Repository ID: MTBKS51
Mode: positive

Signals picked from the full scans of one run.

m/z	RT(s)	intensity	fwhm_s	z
545.125	294	9.3e1	3	-
207.289	294	9.2e1	3	-
704.148	294	9.0e1	4	-
988.213	294	8.8e1	3	-
665.137	294	8.1e1	4	-
413.018	294	7.6e1	6	1
663.121	294	5.8e1	5	-
327.074	294	5.3e1	5	-
664.124	294	4.7e1	4	-
888.079	294	4.6e1	4	-
696.159	294	4.3e1	4	-
885.198	294	4.2e1	4	-
252.069	294	3.5e1	4	-
383.112	294	1.1e2	7	1
369.097	294	9.2e1	3	-
531.101	294	7.9e1	4	-
355.069	294	7.9e1	6	-
1399.239	294	7.7e1	3	-
331.117	294	6.9e1	6	-
391.066	294	6.4e1	3	-
327.068	294	6.2e1	8	-
700.640	294	4.6e1	3	-
226.083	294	4.1e1	4	-
776.098	294	3.9e1	3	-
885.212	294	3.8e1	4	-
440.006	294	3.4e1	3	-
513.092	295	1.2e2	8	1
412.009	295	7.9e1	8	-
809.323	295	4.5e1	6	-
357.073	295	3.6e1	5	-
367.013	295	3.4e1	3	-
436.176	295	6.9e1	5	-
435.027	295	6.7e1	5	-
251.188	295	4.2e1	4	-
825.314	295	3.4e1	8	-
469.182	296	1.2e2	5	-
441.137	296	4.7e1	3	-
365.166	297	6.2e1	4	-
562.167	297	3.9e1	3	-
1129.095	298	3.2e1	4	-
394.002	298	9.7e1	6	-
739.084	298	7.0e1	5	-
529.030	298	6.0e1	4	-
1073.154	298	4.7e1	4	-
733.089	299	7.1e1	9	-
732.095	299	4.6e1	5	-
372.128	299	9.2e1	6	-
229.972	299	5.5e1	6	-
732.084	299	3.8e1	5	-
383.104	300	7.2e1	3	-
393.012	300	3.2e1	2	-
186.959	302	6.9e1	7	-
538.229	303	3.2e1	3	-
182.190	305	6.9e1	5	-
191.033	305	4.1e1	5	-
111.986	305	3.3e1	3	-
102.013	306	3.6e1	16	-
133.101	307	7.7e1	5	-
209.153	307	5.8e1	6	-
371.203	307	4.5e1	6	-
154.989	308	4.1e1	13	-
207.068	309	5.0e1	10	-
520.027	312	6.1e1	4	-
237.116	312	4.0e1	5	-
124.112	312	1.2e2	5	-
204.088	313	5.4e1	5	-
188.111	313	9.3e1	6	-
408.110	313	7.2e1	5	-
420.057	313	4.3e1	4	-
453.055	315	3.6e1	5	-
154.987	316	4.4e1	6	-
111.984	317	3.5e1	14	-
237.111	319	7.1e1	5	-
747.331	319	5.4e1	6	1
169.979	320	3.1e1	19	-
839.335	321	9.1e1	6	1
186.957	322	9.3e1	29	-
624.229	325	9.2e1	7	-
615.164	325	3.7e1	3	-
502.175	325	3.6e1	4	-
207.065	325	1.2e2	7	-
610.211	325	9.1e1	12	-
624.220	325	8.6e1	5	1
692.101	325	5.3e1	4	-
615.173	325	4.9e1	5	-
557.164	325	4.5e1	3	-
1216.411	325	3.7e1	3	-
465.095	326	6.0e1	5	-
638.243	326	3.7e1	5	-
158.005	327	9.3e1	4	-
557.157	327	3.2e1	5	-
154.986	329	5.2e1	9	-
102.014	331	4.6e1	9	-
111.980	332	3.5e1	6	-
186.958	333	8.2e1	13	-
156.967	335	3.2e1	4	-
154.989	336	4.5e1	6	-
159.964	337	3.2e1	12	-
111.983	340	4.0e1	9	-
186.957	342	8.9e1	15	-
